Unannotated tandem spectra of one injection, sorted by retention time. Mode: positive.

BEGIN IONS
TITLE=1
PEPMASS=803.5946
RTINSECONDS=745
86.097 10
146.981 100
164.989 6
187.036 18
265.252 3
465.236 4
467.256 4
601.520 48
602.524 12
623.502 96
624.504 30
625.503 3
639.548 31
640.551 11
641.559 3
747.494 97
748.497 31
749.499 6
803.594 32
END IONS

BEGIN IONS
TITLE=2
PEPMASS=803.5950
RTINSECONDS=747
86.097 7
146.981 100
164.992 6
187.036 23
188.040 4
465.239 5
467.252 4
601.519 37
602.523 14
623.503 93
624.505 26
625.511 4
639.547 32
640.552 19
641.553 4
747.495 85
748.500 29
749.496 4
803.596 43
END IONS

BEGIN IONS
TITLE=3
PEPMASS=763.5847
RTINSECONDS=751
120.965 15
124.998 5
145.995 3
164.008 47
184.073 100
185.076 22
186.077 7
367.210 10
441.237 7
500.391 4
599.505 8
600.512 4
603.536 16
604.535 6
621.482 16
622.491 6
625.521 20
626.525 8
719.461 12
720.467 3
723.493 17
724.495 5
760.577 15
761.573 6
763.589 26
END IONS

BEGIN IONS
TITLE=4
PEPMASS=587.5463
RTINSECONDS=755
584.581 4
585.463 6
585.537 70
587.550 100
END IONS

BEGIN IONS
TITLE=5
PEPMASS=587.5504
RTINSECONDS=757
585.443 4
585.531 29
587.549 100
END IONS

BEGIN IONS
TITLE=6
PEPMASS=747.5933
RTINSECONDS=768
109.103 4
148.997 4
184.072 4
247.241 2
265.250 7
308.297 3
339.287 2
351.215 65
352.217 13
353.219 3
603.537 44
604.538 27
605.540 6
745.625 2
747.591 100
END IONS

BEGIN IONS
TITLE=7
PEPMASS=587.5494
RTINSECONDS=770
585.527 5
587.548 100
END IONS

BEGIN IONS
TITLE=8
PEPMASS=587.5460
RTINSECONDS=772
115.967 5
587.547 100
END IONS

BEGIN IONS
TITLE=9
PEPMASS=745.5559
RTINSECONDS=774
120.966 4
135.116 3
148.996 4
164.007 7
184.076 5
247.238 4
265.252 11
308.296 5
339.289 3
349.199 4
351.217 3
579.525 4
600.506 4
601.515 8
603.534 100
604.535 36
605.541 8
621.485 5
742.525 5
743.460 4
END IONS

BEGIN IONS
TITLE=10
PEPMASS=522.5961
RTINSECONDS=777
270.279 100
271.280 9
283.263 83
284.268 7
288.287 11
522.596 37
END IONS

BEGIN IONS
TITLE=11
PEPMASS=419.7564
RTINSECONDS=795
86.098 13
95.085 7
125.000 49
163.013 34
174.988 8
181.026 13
184.071 52
189.006 14
192.912 8
199.000 9
213.952 7
237.058 8
240.101 7
255.067 11
256.000 10
283.117 10
329.119 8
331.137 9
333.152 25
334.170 23
335.167 100
336.169 19
337.177 9
351.159 21
352.169 7
353.178 16
354.179 7
355.193 26
END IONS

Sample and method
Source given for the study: food metagenome
MS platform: maXis
Sample: extract: ethanol-water (19:1); food source: plant; method: C18 reverse phase UHPLC, maXis Impact HD, ESI positive, LC-MS/MS; material: cicerchia
Study: GFOP - Food - Italy - Italy plate1
Tags: food, Italy
